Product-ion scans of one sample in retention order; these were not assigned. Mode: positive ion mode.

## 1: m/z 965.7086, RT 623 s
725.5009 100.0, 837.5883 85.6, 819.5777 66.9, 749.5027 59.4, 838.5996 52.8,
685.4650 48.9, 707.4889 38.6, 750.4972 36.7, 965.7053 35.0, 708.4967 30.6,
726.4979 30.6, 878.6306 30.3, 820.5991 26.5, 877.6183 26.5, 709.4973 23.6,
525.3500 22.1, 697.4694 18.5, 839.5883 18.2, 557.3461 18.1, 667.4514 18.0,
686.4698 17.5, 653.4474 16.5, 335.2195 15.8, 207.0999 15.3, 597.3597 15.3,
669.4671 15.1, 727.5147 14.4, 670.4703 14.1, 710.4883 13.9, 698.4594 13.4,
765.5026 13.4, 445.2548 12.5, 720.4912 10.5, 879.6207 10.2, 613.4044 10.0,
668.4764 9.9

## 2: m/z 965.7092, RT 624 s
725.4982 100.0, 837.5954 56.4, 726.5028 53.4, 838.6010 33.5, 685.4666 31.3,
965.7145 29.8, 708.5024 28.5, 525.3551 27.7, 749.4990 24.6, 707.4872 22.5,
207.1005 21.4, 819.5701 20.8, 709.4933 19.0, 445.2525 16.9, 877.6202 16.2,
750.5010 15.7, 541.3901 13.6, 686.4673 13.0, 878.6336 11.6, 668.4590 11.2,
515.3439 10.9, 557.3412 10.9, 839.5956 10.6, 208.1061 10.1, 501.3910 9.8,
820.5796 9.7, 853.6048 9.7, 669.4686 9.6, 697.4688 9.5, 709.4612 9.4,
737.4944 9.1, 727.4962 8.9, 653.4606 8.6, 597.3852 8.1, 667.4635 8.1,
766.5381 7.9

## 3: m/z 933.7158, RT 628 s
805.5932 100.0, 806.6023 43.7, 525.3548 18.6, 807.6074 14.6, 207.1003 9.9,
933.7126 8.2, 621.4946 7.7, 473.2527 5.7, 711.4957 5.1, 597.3690 4.9,
804.6057 4.7, 526.3646 4.6, 845.6115 3.8, 653.4561 3.8, 599.5031 3.4,
543.3698 3.1, 653.4237 2.8, 337.2359 2.8, 722.4997 2.7, 808.6046 2.7,
668.4742 2.7, 916.6974 2.6, 135.1173 2.6, 147.1158 2.6, 473.3593 2.6,
720.5518 2.6, 621.4330 2.5, 469.3246 2.4, 794.5928 2.4, 697.4536 2.3,
736.5301 2.3, 456.3273 2.2, 748.4786 2.2, 809.6275 2.2, 822.6027 2.2,
931.6916 2.2

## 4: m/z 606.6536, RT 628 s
606.6533 100.0, 323.3326 6.4, 296.3383 5.9, 282.3118 4.7, 270.3171 4.1,
352.3905 4.1, 293.1498 3.6, 604.6564 3.6, 267.2636 3.4, 355.0740 3.0,
324.2955 2.7, 267.2283 2.6, 337.2615 2.5, 296.2965 2.3, 340.3929 2.1,
297.3265 2.0, 237.0965 1.9, 322.1724 1.9

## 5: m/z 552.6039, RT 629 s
550.5917 100.0, 552.6031 99.3, 550.6260 97.6, 296.3270 82.4, 297.3302 15.1,
534.5975 14.3, 284.3306 13.4, 300.3265 9.7, 356.3834 9.7, 535.6085 9.6,
267.2686 7.1, 284.2937 7.0, 341.4026 5.8, 282.3030 5.7, 272.2952 5.5,
297.3084 5.5, 534.5639 5.3, 268.2765 5.1, 179.1808 4.8, 254.2788 4.3,
165.0920 4.3, 225.0370 4.1, 314.3361 4.1, 223.0859 4.0, 549.6061 3.8,
298.3319 3.7, 301.3217 3.5, 298.3602 3.5, 97.1062 3.4, 450.4950 3.4,
127.1185 3.3, 532.8171 3.2

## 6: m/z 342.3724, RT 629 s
340.3943 100.0, 254.2852 30.6, 272.2978 21.1, 226.2588 7.1, 255.2970 6.7,
216.2372 5.3, 217.2384 4.8, 184.2021 4.6, 114.1262 4.5

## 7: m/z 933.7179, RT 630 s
805.5953 100.0, 806.5974 43.8, 525.3446 12.2, 207.0974 11.5, 933.7214 10.2,
807.6064 9.1, 597.3733 6.9, 804.5850 6.3, 711.4774 5.8, 653.4474 5.8,
621.4842 5.4, 808.5942 4.5, 654.4429 3.7, 526.3613 3.4, 263.2435 3.3,
599.5029 3.2, 693.4725 3.1, 543.3759 2.8, 598.3909 2.6, 584.3483 2.3,
721.4926 2.3, 765.5246 2.3, 712.4847 2.2, 527.3551 2.1

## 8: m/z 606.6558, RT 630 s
606.6558 100.0, 296.3329 8.5, 352.3915 8.3, 323.3344 8.1, 604.6411 7.4,
340.4080 4.2, 111.1177 3.6, 604.6798 3.6, 259.2000 3.5, 591.6694 3.3,
282.3195 3.2, 189.0736 3.0, 405.1831 3.0, 267.2690 2.9, 253.2572 2.9,
270.3320 2.9, 284.3075 2.7, 326.3729 2.7, 354.3480 2.7, 603.4763 2.7,
224.9697 2.7, 281.1271 2.6, 490.5320 2.6, 197.0818 2.6, 370.3505 2.5,
590.6700 2.5, 300.3297 2.4, 338.3769 2.4, 353.3933 2.4, 285.0762 2.3,
110.1047 2.3

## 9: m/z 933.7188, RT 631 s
805.5999 100.0, 806.5989 48.5, 807.6104 16.5, 525.3467 10.4, 933.7144 9.9,
207.1058 6.6, 735.5443 4.7, 597.3756 4.2, 711.4822 3.9, 584.3742 3.7,
526.3668 3.7, 149.1334 3.6, 653.4468 3.5, 503.3729 3.3, 621.4910 3.2,
712.4785 2.7, 109.1056 2.7, 247.1302 2.6, 808.6067 2.6, 600.4980 2.5,
599.4824 2.4, 433.2258 2.3, 121.1070 2.3, 492.3804 2.3, 429.2583 2.3,
622.4943 2.3, 693.4930 2.3, 208.1029 2.2, 681.4524 2.1, 601.5129 2.0,
665.4703 2.0

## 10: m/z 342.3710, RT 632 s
340.3938 100.0, 254.2853 75.9, 272.2942 42.0, 170.1905 17.3, 255.2856 8.7,
282.3169 7.3, 273.3127 7.0, 273.2955 6.9, 100.1212 6.7, 256.2987 6.5,
342.3759 5.8, 286.3084 4.8, 156.1783 4.6, 310.3460 4.3, 198.2222 4.1,
283.3248 4.1, 212.2149 3.8

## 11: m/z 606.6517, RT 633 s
606.6552 100.0, 296.3318 9.2, 352.3915 6.2, 109.1049 6.0, 300.3222 5.2,
323.3273 5.0, 604.6660 4.6, 327.3877 4.1, 324.3297 3.8, 284.3376 3.4,
297.3438 3.4, 301.3245 3.3, 324.3717 3.1, 590.6370 3.0, 282.3094 2.9,
157.1055 2.8, 352.3532 2.8, 323.3541 2.7, 296.3038 2.6, 368.3725 2.6,
590.7063 2.4, 298.3293 2.3, 251.1325 2.1, 353.3991 2.1, 589.6230 2.1

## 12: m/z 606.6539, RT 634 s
606.6544 100.0, 296.3300 15.2, 323.3306 15.0, 267.2676 12.4, 284.3287 7.3,
604.6344 6.0, 340.3973 5.8, 338.3834 5.1, 352.3933 4.9, 328.3599 4.5,
296.3001 4.0, 590.6543 3.5, 356.3876 3.2, 300.3112 3.0, 323.2116 3.0,
326.3763 3.0, 291.0955 2.9, 296.2199 2.9, 323.2801 2.7, 375.2285 2.7,
393.3027 2.7, 256.2639 2.6, 321.3040 2.5, 167.0704 2.5, 340.3552 2.5,
294.3095 2.4, 298.3475 2.4

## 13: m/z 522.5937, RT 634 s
522.5941 100.0, 352.3529 8.2, 296.3302 7.9, 270.3109 4.7, 268.2978 3.9,
352.3954 2.9, 239.2361 2.9, 370.3992 2.9, 370.3720 2.7, 356.3880 2.7,
282.3126 2.6, 267.2655 2.5, 520.5739 2.5, 353.3607 2.4, 350.3416 2.3,
321.1724 2.3, 141.1272 2.2, 149.1345 2.2, 213.2425 2.2, 272.2887 2.2,
520.5166 2.1, 155.0391 2.0, 121.0690 1.9, 221.0823 1.9, 283.1542 1.9

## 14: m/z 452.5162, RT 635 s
452.5164 100.0, 300.3235 14.4, 284.3271 7.2, 301.3249 5.7, 311.3610 3.3,
356.3942 2.8, 256.2671 2.8, 200.1904 2.6, 279.2013 2.5, 200.2356 2.5,
147.0991 2.4, 426.7602 2.4, 296.2899 2.3, 328.3502 2.2, 341.3804 2.2,
356.3707 2.2, 357.3700 2.1, 285.3355 2.1, 193.0937 2.0, 352.3629 2.0,
170.1509 2.0, 282.3096 2.0

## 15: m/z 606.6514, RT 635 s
606.6531 100.0, 323.3280 5.5, 267.2639 4.6, 338.3715 4.6, 352.4009 4.4,
591.6540 4.3, 604.6246 4.2, 296.3048 4.0, 296.3343 4.0, 590.6591 3.8,
328.3559 3.8, 353.3919 3.6, 282.3093 3.5, 604.6589 3.4, 339.3891 3.0,
284.3405 2.8, 285.3324 2.8, 286.3080 2.8, 604.4264 2.7, 356.3864 2.6,
324.3357 2.4, 97.1108 2.3, 131.0543 2.3, 265.2477 2.1, 350.3731 2.1,
560.3702 2.1, 300.3192 2.0, 210.1081 2.0, 435.2255 2.0, 340.3909 1.9,
545.2905 1.9, 158.0664 1.8

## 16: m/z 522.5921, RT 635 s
522.5925 100.0, 520.5804 7.2, 269.2983 4.9, 296.3283 4.4, 267.2618 4.0,
284.3284 3.6, 282.3124 3.2, 268.2950 3.1, 352.3622 3.1, 370.3757 2.6,
520.5063 2.5, 176.9889 2.5, 353.3781 2.5, 270.3150 2.3, 240.2637 2.2,
357.2243 2.1, 334.3586 2.0, 212.2451 1.8, 329.3617 1.8, 456.9617 1.8,
504.5395 1.8, 135.9707 1.8, 152.0844 1.8, 296.2958 1.8, 328.3334 1.8,
271.3211 1.7, 310.3423 1.7

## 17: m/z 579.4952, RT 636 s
579.4918 100.0, 352.3914 4.7, 296.3273 4.5, 268.2997 4.3, 562.6342 4.2,
326.3740 3.5, 282.2881 3.1, 577.4368 2.9, 300.3260 2.8, 356.3856 2.4,
295.2859 2.3, 324.3633 2.1, 576.6472 2.0, 561.5992 1.9, 577.6464 1.9,
411.2995 1.8, 177.0506 1.6, 334.2074 1.6, 340.3856 1.6, 270.2946 1.6,
267.2680 1.5, 392.2783 1.5, 548.5816 1.5, 195.1146 1.5, 268.0407 1.5

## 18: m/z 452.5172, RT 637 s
452.5174 100.0, 284.3285 9.3, 300.3300 7.9, 200.2041 7.4, 434.4676 3.3,
228.2359 2.6, 165.1364 2.5, 296.3001 2.4, 422.4847 2.4, 284.2956 2.4,
228.2648 2.4, 313.3198 2.4, 229.2409 2.3, 338.3884 2.3, 435.4820 2.3,
97.1064 2.2, 133.9760 2.2, 98.1013 2.2, 160.0011 2.1, 301.3257 2.1,
251.1312 2.1, 285.3473 2.1, 354.4026 2.0, 114.9637 1.9, 140.1528 1.9,
182.1959 1.9, 333.9812 1.9, 356.3767 1.9

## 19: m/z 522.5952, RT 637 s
522.5943 100.0, 296.3292 10.3, 520.5789 8.2, 352.3583 8.0, 239.2346 7.4,
268.2996 6.5, 370.3604 4.0, 256.3011 3.5, 270.3210 3.5, 123.0423 3.4,
269.3052 2.7, 520.5438 2.7, 212.2375 2.5, 356.3973 2.5, 459.9848 2.5,
297.3299 2.5, 282.3196 2.4, 520.4505 2.2, 124.0961 2.2, 340.3991 2.1,
242.2885 2.0, 335.1859 2.0

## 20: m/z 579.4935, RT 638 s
579.4939 100.0, 352.3962 5.7, 324.3609 5.5, 267.2638 3.9, 239.2406 3.1,
270.3157 3.0, 296.3324 2.6, 577.6425 2.6, 282.2910 2.5, 576.6288 2.4,
284.3270 2.3, 300.3269 2.3, 353.3896 2.2, 326.3730 1.8, 295.2971 1.8,
298.3231 1.7, 576.5993 1.6, 130.1603 1.6, 272.3221 1.4, 123.1251 1.3,
283.2510 1.3, 268.2988 1.3, 464.5237 1.3, 184.2029 1.2, 328.3529 1.2,
562.6340 1.2, 454.5342 1.2, 366.3965 1.2

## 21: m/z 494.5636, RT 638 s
494.5594 100.0, 300.3248 11.6, 336.8178 9.3, 242.2769 8.5, 258.2878 6.0,
254.2832 5.7, 439.8426 5.0, 492.5574 4.7, 233.1370 4.6, 338.3849 4.5,
115.9682 4.3, 363.8113 4.3

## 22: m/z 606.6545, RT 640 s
606.6541 100.0, 296.3453 6.8, 352.3869 6.5, 267.2683 6.0, 268.2762 4.9,
296.3161 3.6, 522.5907 3.6, 323.3391 3.2, 217.1186 3.2, 590.6474 3.0,
340.4014 2.9, 370.3689 2.8, 354.3714 2.8, 604.6530 2.7, 314.3448 2.6,
270.2790 2.5, 268.3077 2.3, 437.3141 2.3, 328.3647 2.3, 227.0950 2.2,
300.3270 2.2, 263.1131 2.1, 415.0538 2.0, 604.5826 2.0, 280.2590 2.0,
284.3408 2.0, 455.4899 1.9, 604.2118 1.9

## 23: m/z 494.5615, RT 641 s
494.5636 100.0, 300.3235 11.5, 242.2792 9.7, 252.2533 7.4, 282.3226 7.2,
301.3215 6.8, 492.4523 6.5, 165.1735 5.7, 270.3320 5.4, 336.8018 5.0,
337.3413 4.4, 408.7816 4.4, 284.3227 4.3, 447.2435 4.3, 341.3907 4.2,
268.3000 4.2, 296.3231 4.0, 492.5427 4.0, 191.1074 3.8, 319.7910 3.8,
323.1469 3.8, 184.9940 3.8, 380.4437 3.7

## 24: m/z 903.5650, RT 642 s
520.2456 100.0, 903.5582 97.9, 606.2815 96.5, 607.2833 43.6, 521.2473 36.6,
460.2199 33.3, 519.2392 32.1, 492.2472 28.9, 886.5601 19.0, 493.2531 18.4,
505.2155 18.4, 548.2796 17.6, 635.2887 17.6, 575.2542 16.4, 576.2688 14.8,
885.5500 14.6, 594.2852 13.8, 461.2288 13.8, 515.2394 13.2, 549.2795 12.2,
887.5620 10.5, 704.3498 9.3, 593.2779 9.0, 487.2011 8.8, 888.5546 8.2,
676.3246 7.3, 574.2505 7.1, 613.4579 6.3, 546.2489 6.2, 608.3012 6.2,
605.2343 6.0, 533.2578 5.9, 703.3590 5.9, 522.2422 5.7, 573.2760 5.5,
636.2963 5.2

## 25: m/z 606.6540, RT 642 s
606.6555 100.0, 296.3335 15.5, 352.3911 14.4, 323.3295 12.5, 267.2714 9.4,
604.6559 6.3, 604.6257 4.8, 284.3334 4.1, 603.3881 3.9, 352.3538 3.5,
123.0844 3.3, 268.2813 3.2, 299.3068 3.0, 354.3873 3.0, 591.6604 2.8,
351.3424 2.6, 282.3140 2.6, 300.3258 2.5, 298.3228 2.4, 282.2882 2.3,
300.2851 2.3, 507.4197 2.2, 299.3589 2.2, 211.0947 2.2, 159.9848 2.1,
297.3452 2.1, 588.6703 2.1, 329.1624 2.0, 603.4473 2.0, 340.3995 1.9,
547.3015 1.9, 586.2849 1.9

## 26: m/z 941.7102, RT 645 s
853.6155 100.0, 854.6156 56.9, 701.5008 43.0, 835.6082 42.2, 335.2168 30.2,
724.5349 29.9, 765.5208 27.1, 629.4756 25.9, 766.5301 24.9, 740.5863 23.2,
461.3636 22.1, 923.6780 21.6, 449.2833 19.2, 505.3449 18.9, 702.5142 18.5,
671.4778 18.0, 741.5163 17.6, 683.5045 17.4, 541.3830 17.2, 812.6149 16.8,
742.5334 16.7, 655.4987 16.6, 445.2546 16.1, 723.5059 15.8, 613.4035 15.7,
836.6154 15.6, 253.0703 15.2, 263.1266 14.9, 711.5236 14.6, 684.4963 14.2,
449.2363 14.0, 941.6979 14.0, 589.4417 13.5, 617.4470 13.0, 235.1314 12.9,
219.1308 12.6

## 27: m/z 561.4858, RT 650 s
561.4846 100.0, 559.5161 12.4, 284.3329 10.0, 340.3940 6.2, 312.3585 3.9,
256.3006 3.8, 559.4138 3.7, 292.9986 3.4, 559.3917 3.3, 282.3151 3.1,
123.0461 2.7, 297.2574 2.7, 333.1994 2.5, 341.3898 2.4, 177.0515 2.2,
270.3213 2.2, 559.6061 2.1

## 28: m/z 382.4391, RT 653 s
382.4394 100.0, 380.4170 10.8, 193.0847 8.3, 194.0896 7.5, 248.0755 6.6,
335.1503 6.0, 145.1049 5.8, 380.3569 5.8, 213.1702 5.6, 269.0635 5.5

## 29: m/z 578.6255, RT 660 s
578.6281 100.0, 324.3635 15.9, 296.3315 8.8, 300.3253 8.2, 284.3275 8.1,
352.4008 7.1, 295.3014 6.9, 270.3130 6.7, 112.0826 6.6, 576.6488 6.1,
562.6282 5.9, 254.2809 5.4, 282.2939 4.8, 324.2681 4.6, 323.3267 4.6,
328.3522 4.1, 225.1812 3.9, 531.4433 3.7, 510.0210 3.7, 272.3199 3.5,
563.6343 3.2, 558.5844 3.2, 267.2724 3.0, 202.2137 2.9

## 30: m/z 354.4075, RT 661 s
354.4083 100.0, 300.3248 30.9, 301.3260 4.9, 282.3156 3.9, 310.3537 1.0,
311.3487 0.9, 183.0057 0.8

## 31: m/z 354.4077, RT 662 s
354.4081 100.0, 300.3246 33.0, 282.3144 4.2, 301.3293 3.7, 181.0812 1.2,
283.3172 1.0, 123.0457 1.0, 299.8714 0.7

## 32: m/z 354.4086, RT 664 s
354.4084 100.0, 300.3264 26.6, 301.3223 3.3, 282.3156 1.9, 193.9529 0.8,
268.2984 0.8, 169.1180 0.7, 309.2368 0.7, 128.1300 0.6, 295.1766 0.6,
307.1630 0.6, 160.9796 0.5

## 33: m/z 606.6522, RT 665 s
606.6531 100.0, 352.4011 6.5, 296.3277 5.8, 323.3297 5.5, 604.6511 4.9,
284.3297 4.6, 590.6700 3.1, 267.2731 2.9, 298.3148 2.8, 298.3398 2.5,
328.3651 2.5, 268.2736 2.4, 324.3430 2.4, 326.3679 1.9, 345.1961 1.8,
223.1266 1.8, 97.1175 1.8, 95.0919 1.6, 297.3472 1.6, 338.3775 1.6,
322.2216 1.5, 357.3816 1.5, 548.5710 1.4

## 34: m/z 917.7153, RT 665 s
917.7166 100.0, 637.4857 23.0, 638.4831 12.9, 319.2289 11.2, 639.4810 10.0,
621.4866 7.7, 635.4663 6.2, 205.0716 5.9, 354.1693 5.8, 304.9818 5.5,
913.7225 5.3, 331.2563 5.2, 320.2207 5.1, 431.3041 5.0, 772.6003 5.0,
811.6121 4.9, 298.2117 4.6, 622.5153 4.6, 678.0418 4.6

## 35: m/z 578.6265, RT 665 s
578.6216 100.0, 300.3289 22.7, 324.3593 20.5, 296.3246 14.0, 576.6505 12.8,
576.6227 12.4, 352.3983 12.1, 268.3039 10.4, 282.3227 9.8, 576.4365 8.9,
340.3568 8.5, 267.2664 8.1, 295.2997 8.0, 270.3128 6.8, 309.0905 6.5,
325.3665 5.9, 191.1413 5.6, 282.2801 5.2, 300.3029 5.2, 522.6005 5.1,
145.9108 5.0, 284.3263 4.9, 205.0770 4.8, 242.2864 4.5, 379.4207 4.5

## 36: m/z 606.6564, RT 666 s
606.6537 100.0, 323.3261 9.4, 296.3319 7.6, 267.2684 6.7, 340.3864 6.5,
284.3276 6.4, 352.3878 5.4, 282.3163 4.7, 590.6572 4.7, 604.6572 4.7,
285.3378 3.8, 352.3488 3.0, 341.3884 2.8, 173.0669 2.4, 324.3596 2.4,
178.0177 2.3, 338.3822 2.2, 371.3643 2.2, 322.1509 2.1, 354.3872 2.1,
385.4312 2.1, 604.4491 2.1, 325.2005 2.0, 370.3683 2.0, 353.3956 1.8,
312.3528 1.8

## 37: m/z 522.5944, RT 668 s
522.5956 100.0, 296.3317 6.8, 270.3123 6.6, 268.2987 6.2, 520.5721 4.8,
284.3315 4.3, 267.2553 3.2, 296.2984 2.9, 506.5642 2.6, 282.3279 2.6,
328.3631 2.6, 310.3413 2.1, 123.0490 2.0, 109.0672 2.0, 256.2990 1.8,
239.2451 1.7, 282.2527 1.7, 283.2691 1.7, 356.3787 1.5, 352.3986 1.5

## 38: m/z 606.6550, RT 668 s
606.6545 100.0, 352.3860 9.5, 296.3287 6.9, 604.6772 5.4, 284.3264 4.5,
324.3363 4.4, 267.2651 4.0, 297.3330 3.7, 590.6561 3.5, 323.3338 3.2,
328.3671 2.8, 251.1270 2.7, 604.6307 2.7, 589.6274 2.4, 547.3161 2.3,
298.3167 2.3, 296.2915 2.2, 301.2910 2.2, 340.3938 2.1, 312.3750 2.1,
603.4160 2.1, 365.1964 2.0, 480.5419 2.0, 588.6457 1.9

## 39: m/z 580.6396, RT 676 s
578.6332 100.0, 580.6374 75.6, 295.2967 23.4, 300.3203 19.9, 324.3645 17.6,
296.3237 15.1, 577.6338 14.8, 282.2749 13.3, 562.6347 11.8, 342.3982 9.2,
356.3858 8.7, 254.2788 7.4, 270.3094 7.4, 297.3428 7.1, 322.2444 6.8,
282.3191 6.7, 114.0957 6.6, 492.3142 6.3, 268.3062 5.9, 281.3026 5.9,
268.2733 5.7, 272.2901 5.6, 296.2797 5.5, 577.3422 5.5, 242.2491 5.4,
126.1336 5.3, 271.3162 5.3

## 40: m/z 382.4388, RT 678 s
382.4374 100.0, 380.4242 16.0, 123.0472 8.1, 207.0970 7.3, 215.1341 5.8,
172.0446 5.5, 165.0293 5.3, 283.3200 4.9, 192.9897 4.7, 149.1389 4.5,
307.1570 4.5

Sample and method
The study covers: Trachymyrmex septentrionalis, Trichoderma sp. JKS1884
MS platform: maXis
Treatment: PBS control
Time: day 4
Material: fungus garden
Extract: dichloromethane:methanol 2:1
Study: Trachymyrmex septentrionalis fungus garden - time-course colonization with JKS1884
